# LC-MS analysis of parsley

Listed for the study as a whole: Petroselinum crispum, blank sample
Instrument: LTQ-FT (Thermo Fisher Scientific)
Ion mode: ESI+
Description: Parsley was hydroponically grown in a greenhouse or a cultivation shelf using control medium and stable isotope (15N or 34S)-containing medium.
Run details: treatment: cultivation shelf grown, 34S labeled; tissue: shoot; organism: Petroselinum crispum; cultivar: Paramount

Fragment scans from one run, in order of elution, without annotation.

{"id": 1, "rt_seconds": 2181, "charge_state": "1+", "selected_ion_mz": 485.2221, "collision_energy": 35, "x": [161.076, 187.138, 293.078, 306.892, 322.349, 323.099, 325.159, 335.203, 338.745, 401.153, 427.292, 433.290, 440.813, 443.167, 459.263, 464.919, 468.570, 469.297], "i": [153, 145, 125, 164, 135, 86, 999, 692, 96, 101, 144, 112, 92, 186, 115, 131, 101, 539]}

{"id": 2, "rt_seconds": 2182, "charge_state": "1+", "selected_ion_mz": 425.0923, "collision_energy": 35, "x": [231.103, 249.038, 260.824, 262.159, 263.294, 277.976, 301.149, 302.101, 302.973, 304.200, 318.160, 337.176, 343.209, 352.109, 379.269, 389.109, 406.307, 407.147], "i": [148, 128, 68, 83, 77, 77, 205, 80, 143, 64, 98, 172, 109, 148, 93, 343, 270, 999]}

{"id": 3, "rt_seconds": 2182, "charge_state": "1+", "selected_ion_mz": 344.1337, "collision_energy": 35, "x": [146.955, 165.014, 180.098, 181.956, 308.870], "i": [687, 999, 114, 97, 186]}

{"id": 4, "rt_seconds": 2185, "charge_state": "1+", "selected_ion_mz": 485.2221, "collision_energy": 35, "x": [147.047, 306.129, 307.213, 309.371, 320.928, 321.978, 322.883, 324.260, 325.162, 335.058, 338.942, 340.005, 356.134, 422.114, 443.433, 451.452, 468.293, 469.238], "i": [38, 48, 49, 46, 129, 100, 34, 74, 999, 112, 89, 121, 38, 42, 45, 42, 179, 126]}

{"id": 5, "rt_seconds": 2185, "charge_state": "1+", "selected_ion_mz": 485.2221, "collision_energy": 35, "x": [146.949, 162.835, 288.222, 305.043, 308.697, 309.974, 321.016, 321.998, 324.127, 333.256, 335.252, 338.849, 340.000, 356.385, 442.263, 450.490, 467.318, 468.300], "i": [203, 211, 119, 127, 152, 102, 481, 356, 215, 157, 374, 404, 427, 207, 109, 187, 257, 999]}

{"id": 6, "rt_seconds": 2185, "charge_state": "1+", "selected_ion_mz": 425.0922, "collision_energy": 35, "x": [230.910, 242.993, 249.139, 263.235, 301.241, 302.258, 303.024, 318.095, 321.141, 343.224, 352.160, 361.013, 370.993, 379.318, 389.116, 406.059, 407.001, 415.334], "i": [185, 61, 87, 88, 169, 114, 152, 55, 42, 79, 49, 41, 100, 46, 365, 204, 999, 41]}

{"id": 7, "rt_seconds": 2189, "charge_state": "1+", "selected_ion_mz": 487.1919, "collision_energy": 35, "x": [152.180, 161.057, 274.308, 310.237, 325.083, 326.091, 328.189, 335.136, 341.160, 356.297, 442.072, 444.243, 457.959, 464.156, 469.417, 470.323, 471.282, 478.892], "i": [78, 93, 62, 183, 274, 366, 80, 108, 112, 97, 72, 77, 64, 90, 163, 999, 62, 198]}

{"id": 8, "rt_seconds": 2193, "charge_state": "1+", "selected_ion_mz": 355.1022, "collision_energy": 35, "x": [144.998, 162.975, 193.002], "i": [31, 999, 90]}

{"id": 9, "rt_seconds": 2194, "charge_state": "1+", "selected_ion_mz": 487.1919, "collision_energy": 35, "x": [274.245, 289.065, 310.149, 322.847, 325.116, 326.302, 334.947, 341.150, 359.306, 360.774, 441.291, 444.398, 452.288, 463.056, 469.669, 470.319, 471.241, 479.469], "i": [81, 134, 358, 96, 551, 703, 80, 310, 85, 80, 124, 179, 249, 95, 200, 999, 80, 87]}

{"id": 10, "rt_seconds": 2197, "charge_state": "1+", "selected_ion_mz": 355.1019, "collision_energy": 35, "x": [145.025, 163.008, 192.999, 337.040], "i": [33, 999, 47, 36]}

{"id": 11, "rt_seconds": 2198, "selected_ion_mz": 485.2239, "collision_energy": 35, "x": [146.998, 286.934, 305.158, 309.053, 320.072, 320.943, 323.044, 333.143, 335.235, 338.978, 353.106, 394.414, 441.354, 449.285, 465.113, 466.309, 467.297, 475.910], "i": [328, 68, 240, 254, 187, 563, 239, 428, 999, 564, 241, 76, 126, 66, 66, 292, 589, 95]}

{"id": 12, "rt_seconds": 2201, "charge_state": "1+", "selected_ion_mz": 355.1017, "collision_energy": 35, "x": [144.936, 163.009, 193.025], "i": [31, 999, 44]}

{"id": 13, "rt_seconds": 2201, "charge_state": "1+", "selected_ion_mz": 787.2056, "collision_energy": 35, "x": [287.092], "i": [999]}

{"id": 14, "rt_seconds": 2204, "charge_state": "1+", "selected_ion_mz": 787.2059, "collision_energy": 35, "x": [287.078], "i": [999]}

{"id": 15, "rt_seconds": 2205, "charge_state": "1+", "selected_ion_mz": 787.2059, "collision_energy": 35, "x": [287.058, 288.093], "i": [999, 160]}

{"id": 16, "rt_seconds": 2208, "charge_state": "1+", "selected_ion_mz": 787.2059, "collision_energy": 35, "x": [287.086], "i": [999]}

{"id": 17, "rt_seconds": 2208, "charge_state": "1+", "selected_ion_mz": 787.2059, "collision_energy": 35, "x": [287.108, 288.066], "i": [999, 164]}

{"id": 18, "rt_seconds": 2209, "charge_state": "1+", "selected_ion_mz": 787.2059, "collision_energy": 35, "x": [287.090, 288.079, 289.094], "i": [999, 672, 67]}

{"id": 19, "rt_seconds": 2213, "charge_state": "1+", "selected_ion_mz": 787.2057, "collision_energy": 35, "x": [287.117, 288.115], "i": [999, 219]}

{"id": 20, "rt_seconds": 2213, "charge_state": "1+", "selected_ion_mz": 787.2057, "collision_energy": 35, "x": [287.137, 288.102, 289.169], "i": [999, 609, 52]}

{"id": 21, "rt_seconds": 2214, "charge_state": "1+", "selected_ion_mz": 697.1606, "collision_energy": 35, "x": [287.158, 329.108, 449.151, 473.114, 517.319, 535.209, 679.231], "i": [999, 38, 981, 43, 65, 189, 77]}

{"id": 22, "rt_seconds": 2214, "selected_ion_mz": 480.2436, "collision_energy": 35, "x": [294.935, 317.184, 318.209, 327.658, 349.100, 361.196, 403.292, 414.138, 416.000, 421.259, 422.129, 433.517, 434.378, 444.392, 445.293, 462.121, 463.175, 471.334], "i": [90, 532, 999, 83, 261, 493, 496, 78, 156, 110, 289, 127, 253, 98, 181, 298, 400, 123]}

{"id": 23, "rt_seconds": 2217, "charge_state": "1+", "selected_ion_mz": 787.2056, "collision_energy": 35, "x": [287.138, 288.113, 289.085], "i": [999, 596, 50]}

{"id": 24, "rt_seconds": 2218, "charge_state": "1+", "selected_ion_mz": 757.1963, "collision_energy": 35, "x": [287.092], "i": [999]}

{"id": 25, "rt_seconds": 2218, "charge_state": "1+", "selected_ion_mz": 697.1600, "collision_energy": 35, "x": [287.110, 329.093, 449.125, 473.109, 517.159, 535.235, 678.524, 679.282], "i": [980, 31, 999, 57, 49, 183, 44, 83]}

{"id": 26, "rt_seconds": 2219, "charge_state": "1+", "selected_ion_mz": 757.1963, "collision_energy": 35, "x": [287.067, 288.053], "i": [999, 248]}

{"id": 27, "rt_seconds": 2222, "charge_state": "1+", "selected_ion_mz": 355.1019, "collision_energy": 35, "x": [144.955, 162.998], "i": [37, 999]}

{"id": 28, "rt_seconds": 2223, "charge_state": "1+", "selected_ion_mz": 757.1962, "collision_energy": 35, "x": [287.072], "i": [999]}

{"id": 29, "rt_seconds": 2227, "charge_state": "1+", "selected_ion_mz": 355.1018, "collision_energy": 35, "x": [145.066, 163.014], "i": [32, 999]}

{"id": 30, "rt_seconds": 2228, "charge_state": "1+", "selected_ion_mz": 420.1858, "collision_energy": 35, "x": [132.913, 150.032, 204.987, 223.064, 240.206, 240.927, 253.011, 257.837, 258.809, 270.762, 276.980, 288.118, 294.212, 294.900, 402.191, 402.883], "i": [52, 45, 44, 502, 44, 192, 60, 43, 526, 245, 41, 51, 101, 999, 129, 178]}

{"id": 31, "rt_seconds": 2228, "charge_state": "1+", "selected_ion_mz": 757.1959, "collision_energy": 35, "x": [287.080], "i": [999]}

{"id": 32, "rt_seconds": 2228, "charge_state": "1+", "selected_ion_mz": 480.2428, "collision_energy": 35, "x": [146.036, 173.017, 258.311, 258.916, 282.297, 282.964, 294.926, 317.176, 318.204, 346.840, 391.249, 414.284, 421.903, 444.356, 457.545, 461.137, 462.270, 463.240], "i": [467, 99, 115, 206, 131, 115, 322, 548, 999, 157, 96, 217, 214, 227, 105, 105, 902, 109]}

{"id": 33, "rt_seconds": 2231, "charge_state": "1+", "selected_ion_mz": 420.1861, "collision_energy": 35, "x": [127.009, 132.925, 150.016, 204.951, 223.038, 240.840, 253.002, 257.855, 258.884, 270.227, 270.963, 288.188, 295.020, 401.491, 402.116, 402.724], "i": [40, 58, 59, 48, 590, 289, 56, 83, 649, 42, 273, 72, 999, 47, 64, 290]}

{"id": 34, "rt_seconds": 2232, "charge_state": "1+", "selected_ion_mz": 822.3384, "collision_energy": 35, "x": [470.891, 557.676, 615.305, 689.573, 703.903, 705.986, 711.911, 713.870, 749.758, 751.494, 757.696, 775.833, 778.525, 779.711, 793.180, 797.019, 804.325, 810.624], "i": [191, 172, 249, 429, 778, 449, 868, 180, 226, 889, 211, 204, 286, 518, 487, 373, 999, 211]}

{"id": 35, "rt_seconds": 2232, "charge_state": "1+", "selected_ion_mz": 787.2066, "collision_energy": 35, "x": [287.095], "i": [999]}

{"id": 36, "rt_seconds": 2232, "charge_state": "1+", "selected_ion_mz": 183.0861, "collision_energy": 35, "x": [69.004, 111.010, 128.971, 146.957, 164.987], "i": [40, 30, 105, 648, 999]}

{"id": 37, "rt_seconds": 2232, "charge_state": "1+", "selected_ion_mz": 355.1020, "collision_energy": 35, "x": [145.040, 162.978], "i": [32, 999]}

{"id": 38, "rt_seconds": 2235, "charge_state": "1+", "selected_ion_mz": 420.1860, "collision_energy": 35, "x": [133.003, 150.088, 222.964, 240.184, 240.896, 252.867, 258.780, 270.207, 270.891, 288.002, 294.861, 401.867, 402.757], "i": [48, 44, 450, 48, 191, 72, 551, 53, 194, 63, 999, 32, 264]}

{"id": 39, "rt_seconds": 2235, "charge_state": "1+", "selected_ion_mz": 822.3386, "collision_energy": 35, "x": [280.176, 339.086, 425.399, 478.409, 520.269, 634.540, 642.509, 660.101, 665.627, 712.380, 736.494, 747.980, 772.629, 775.637, 778.605, 800.328, 804.278, 813.057], "i": [191, 184, 194, 223, 220, 872, 211, 195, 639, 436, 527, 999, 596, 673, 434, 900, 402, 256]}

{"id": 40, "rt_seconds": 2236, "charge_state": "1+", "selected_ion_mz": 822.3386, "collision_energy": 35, "x": [598.890, 636.948, 701.617, 703.920, 711.972, 712.695, 742.616, 748.264, 749.616, 751.810, 752.640, 766.067, 776.098, 779.544, 798.751, 800.645, 804.566, 805.309], "i": [66, 80, 88, 115, 86, 74, 111, 259, 145, 999, 109, 109, 131, 113, 67, 76, 65, 84]}

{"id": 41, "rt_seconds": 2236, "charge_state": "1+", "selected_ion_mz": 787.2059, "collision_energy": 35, "x": [287.082], "i": [999]}

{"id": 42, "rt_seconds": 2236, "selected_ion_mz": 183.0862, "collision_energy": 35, "x": [68.930, 110.933, 129.050, 146.964, 164.979], "i": [39, 35, 114, 608, 999]}

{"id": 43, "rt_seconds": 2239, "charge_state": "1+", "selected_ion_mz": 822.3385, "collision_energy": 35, "x": [288.118, 334.213, 340.236, 503.361, 558.388, 622.060, 630.036, 646.627, 699.044, 712.451, 736.472, 747.939, 749.494, 751.599, 756.467, 764.308, 804.303, 806.402], "i": [372, 257, 190, 422, 478, 179, 263, 215, 999, 292, 426, 435, 179, 496, 205, 205, 577, 416]}

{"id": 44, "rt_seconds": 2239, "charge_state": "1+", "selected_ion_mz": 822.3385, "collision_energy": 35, "x": [599.441, 604.602, 611.630, 637.433, 704.844, 747.231, 748.163, 748.964, 749.923, 751.980, 755.754, 756.836, 774.831, 776.401, 779.417, 785.167, 800.077, 801.040], "i": [54, 58, 52, 56, 48, 71, 194, 94, 82, 999, 51, 60, 98, 115, 102, 144, 60, 87]}

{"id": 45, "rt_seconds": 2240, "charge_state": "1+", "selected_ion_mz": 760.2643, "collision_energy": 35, "x": [287.206, 288.176, 289.068, 312.367, 380.359, 431.151, 481.164, 507.876, 570.415, 608.311, 629.465, 694.597, 733.278, 736.809, 737.670, 739.804, 741.268, 742.307], "i": [775, 999, 376, 150, 138, 146, 126, 249, 188, 154, 207, 287, 349, 491, 146, 400, 384, 771]}

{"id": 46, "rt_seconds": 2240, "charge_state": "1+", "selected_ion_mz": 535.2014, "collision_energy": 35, "x": [287.211, 289.003, 329.759, 331.220, 354.322, 359.201, 412.152, 422.766, 430.486, 441.321, 453.877, 471.798, 475.526, 479.847, 491.327, 516.265, 517.197, 526.022], "i": [829, 103, 149, 166, 119, 362, 200, 563, 358, 94, 165, 118, 100, 124, 235, 207, 999, 175]}

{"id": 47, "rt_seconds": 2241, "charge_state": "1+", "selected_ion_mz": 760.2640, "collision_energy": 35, "x": [287.194, 288.318, 289.210, 289.987, 349.143, 357.021, 373.421, 389.429, 421.401, 445.454, 487.257, 570.672, 584.250, 639.803, 697.134, 714.017, 727.018, 742.185], "i": [469, 578, 159, 221, 129, 145, 286, 128, 167, 187, 225, 130, 186, 214, 364, 243, 224, 999]}

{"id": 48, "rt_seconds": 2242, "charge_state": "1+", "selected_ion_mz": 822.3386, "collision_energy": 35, "x": [598.988, 699.283, 704.475, 708.399, 711.962, 739.764, 742.615, 748.475, 749.462, 750.273, 751.742, 754.053, 772.339, 773.118, 775.033, 776.285, 797.875, 804.584], "i": [216, 146, 136, 102, 149, 119, 100, 507, 125, 178, 999, 101, 146, 124, 282, 450, 139, 143]}

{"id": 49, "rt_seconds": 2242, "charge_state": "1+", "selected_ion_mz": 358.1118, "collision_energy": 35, "x": [322.108, 340.118], "i": [192, 999]}

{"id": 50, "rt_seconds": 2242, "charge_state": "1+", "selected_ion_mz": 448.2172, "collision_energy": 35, "x": [153.972, 223.064, 286.226, 295.173, 303.261, 316.153, 317.175, 323.954, 325.099, 345.277, 385.308, 386.290, 387.110, 403.356, 427.951, 429.214, 430.292, 431.283], "i": [186, 400, 183, 263, 450, 337, 456, 903, 177, 620, 999, 196, 291, 213, 268, 537, 779, 176]}

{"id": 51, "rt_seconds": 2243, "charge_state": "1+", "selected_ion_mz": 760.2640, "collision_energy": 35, "x": [288.135, 289.146, 422.163, 425.220, 453.257, 461.044, 528.569, 559.674, 585.126, 585.734, 598.450, 599.659, 653.489, 722.773, 728.711, 729.585, 743.092, 743.709], "i": [547, 181, 202, 244, 514, 171, 262, 212, 485, 667, 198, 403, 982, 319, 999, 191, 826, 452]}

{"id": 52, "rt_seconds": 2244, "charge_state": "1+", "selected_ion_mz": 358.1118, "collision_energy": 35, "x": [322.108, 339.999], "i": [227, 999]}

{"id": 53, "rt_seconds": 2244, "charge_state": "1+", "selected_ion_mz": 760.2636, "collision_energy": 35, "x": [281.107, 344.973, 359.231, 436.242, 469.269, 550.740, 555.878, 569.731, 624.694, 627.176, 628.961, 653.391, 655.460, 663.404, 713.285, 719.736, 725.526, 743.430], "i": [246, 191, 93, 172, 115, 116, 328, 114, 236, 188, 125, 99, 108, 213, 338, 174, 171, 999]}

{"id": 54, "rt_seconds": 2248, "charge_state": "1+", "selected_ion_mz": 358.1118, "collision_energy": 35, "x": [322.098, 339.999], "i": [213, 999]}

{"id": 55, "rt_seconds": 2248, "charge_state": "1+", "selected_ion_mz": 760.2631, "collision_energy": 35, "x": [270.108, 281.232, 359.150, 541.812, 581.021, 592.245, 598.644, 623.404, 653.965, 655.282, 666.232, 678.083, 697.275, 704.701, 725.360, 742.784, 743.595, 744.565], "i": [201, 175, 188, 181, 246, 177, 487, 201, 148, 152, 280, 259, 354, 201, 275, 999, 279, 234]}

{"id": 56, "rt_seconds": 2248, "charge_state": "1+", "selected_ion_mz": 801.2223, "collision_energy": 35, "x": [271.047], "i": [999]}

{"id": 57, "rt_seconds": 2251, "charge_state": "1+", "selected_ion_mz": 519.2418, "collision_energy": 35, "x": [246.872, 271.163, 306.932, 339.274, 343.262, 368.816, 386.978, 432.126, 444.425, 457.447, 470.252, 473.229, 475.518, 483.307, 489.211, 500.136, 501.279, 504.227], "i": [184, 239, 999, 189, 326, 152, 255, 211, 128, 119, 119, 145, 162, 263, 114, 253, 967, 116]}

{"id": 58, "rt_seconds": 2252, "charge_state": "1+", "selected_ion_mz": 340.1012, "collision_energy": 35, "x": [258.133, 276.187, 304.148, 322.094], "i": [36, 50, 51, 999]}

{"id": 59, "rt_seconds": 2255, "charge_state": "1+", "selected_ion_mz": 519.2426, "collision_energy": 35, "x": [246.965, 271.032, 306.915, 338.182, 343.390, 356.232, 357.443, 366.963, 387.128, 399.123, 421.411, 432.383, 473.352, 477.823, 483.266, 487.268, 500.158, 501.305], "i": [239, 253, 834, 78, 126, 126, 134, 92, 202, 115, 82, 181, 130, 70, 67, 146, 229, 999]}

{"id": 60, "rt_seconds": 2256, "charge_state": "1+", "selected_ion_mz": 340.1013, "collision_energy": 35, "x": [250.011, 258.183, 276.152, 304.128, 322.110], "i": [42, 39, 60, 49, 999]}
